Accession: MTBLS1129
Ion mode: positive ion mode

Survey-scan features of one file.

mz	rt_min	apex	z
769.376	3.46	1.1e4	2
615.500	3.46	1.0e4	1
769.624	3.46	9.3e3	-
650.663	3.46	8.2e3	3
957.017	3.46	6.8e3	-
616.301	3.46	6.7e3	-
488.753	3.46	6.1e3	-
513.258	3.46	5.4e3	3
645.674	3.46	4.9e3	-
677.095	3.46	3.9e3	-
673.011	3.46	4.1e3	3
909.775	3.46	4.1e3	3
644.304	3.46	4.0e3	-
732.188	3.47	8.5e3	-
732.385	3.47	8.3e3	-
732.583	3.47	6.0e3	-
407.821	3.47	5.8e3	3
644.053	3.47	5.2e3	2
914.978	3.47	5.2e3	2
486.038	3.47	3.9e3	-
395.170	3.47	2.3e4	3
592.252	3.47	2.3e4	2
584.268	3.47	1.3e4	2
611.225	3.47	4.2e3	2
774.405	3.48	8.0e3	2
772.404	3.48	7.3e3	-
304.244	3.48	6.9e3	-
405.683	3.49	6.6e3	2
523.640	3.49	4.9e3	3
629.386	3.49	4.2e3	-
622.826	3.50	1.3e4	-
622.574	3.50	8.5e3	-
829.756	3.50	4.8e3	3
331.208	3.50	5.7e3	-
198.941	3.52	1.2e4	-
280.095	3.52	4.8e3	-
646.093	3.52	7.2e3	2
646.341	3.52	5.3e3	-
564.301	3.53	6.3e3	-
763.433	3.53	1.7e4	2
